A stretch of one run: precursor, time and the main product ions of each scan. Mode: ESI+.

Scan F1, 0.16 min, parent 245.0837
strong (>30%): 227.0346 226.2790 217.1027 171.0627
medium (5-30%): 229.0741 216.1603 200.8085 186.1978 184.9446 183.0995 180.8746 172.1889 169.0348 122.9173

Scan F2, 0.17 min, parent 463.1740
strong (>30%): 244.9824 241.0224
medium (5-30%): 445.1494 444.2203 417.0632 300.9630 185.0802 181.0596
weak (<5%): 427.2191 419.1871 418.2484 416.1014 403.0797 337.1478

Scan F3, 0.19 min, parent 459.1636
strong (>30%): 441.1102 440.1599 413.1342
medium (5-30%): 442.1431 423.1316 417.2784 415.1334 414.2823 412.2334 399.0344 391.0703 387.1892 371.2238 317.0102

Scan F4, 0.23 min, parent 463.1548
strong (>30%): 245.0075 241.0264
medium (5-30%): 445.1667 444.3871 417.0482 181.0520
weak (<5%): 446.1121 419.1685 416.0771 403.2500 337.1399

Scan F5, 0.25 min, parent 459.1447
strong (>30%): 441.1056 440.1973 413.0418
medium (5-30%): 449.3728 442.1329 423.2667 417.2394 415.0931 414.1844 398.9553 390.8301 385.1937 355.0834 241.0880

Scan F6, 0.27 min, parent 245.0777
strong (>30%): 227.0980 217.0418
medium (5-30%): 236.1624 209.1841 202.1854 200.0435 185.0256 182.9879 176.8515 172.0339 120.0802 111.9217 90.8999 86.0880

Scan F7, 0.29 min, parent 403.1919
strong (>30%): 385.1273 384.3412 374.9559 357.0540 328.9054 180.9805
medium (5-30%): 386.1911 367.1462 359.1101 343.0887 331.1375 299.0972 267.0837 249.1029

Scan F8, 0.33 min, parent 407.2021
strong (>30%): 389.1042 211.9980
medium (5-30%): 388.3658 363.1035 360.9184 351.1006 349.0390 347.0109 338.8807 333.1111 294.0595 229.8082 210.0527 167.9090

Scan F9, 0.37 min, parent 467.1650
strong (>30%): 245.0294
medium (5-30%): 449.2045 448.2773 347.1188
weak (<5%): 423.1934 422.2711 421.0972 420.3455 407.1828 398.9491 398.1907 377.2166 305.1270 249.0376

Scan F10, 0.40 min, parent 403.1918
strong (>30%): 385.1446 384.3704 374.9352 357.0672 328.9990 180.8874
medium (5-30%): 386.1745 367.1032 359.1168 345.0937 343.0815 267.0047 249.0455 232.8246

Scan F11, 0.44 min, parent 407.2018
strong (>30%): 389.1387 211.9481
medium (5-30%): 363.1031 361.0149 350.9968 349.1859 347.0425 339.0030 333.0904 294.1021 229.9525 210.0487 196.0670 168.0169

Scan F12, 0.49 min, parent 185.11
strong (>30%): 168.0571 166.8442 157.0133 123.0784
medium (5-30%): 158.9040 143.0307 142.1866 140.9344 139.0107 137.1377 111.9090 104.0668 100.9529 58.0183

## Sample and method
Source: Aspergillus flavus + Ralstonia solanacearum
MS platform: LTQ FT
Treatment: co-culture side-by-side
Extract: butanol
Strain: K60-1
Dataset: Peanut Pathogen Interactions
Tags: Peanuts, Interactions
Accession: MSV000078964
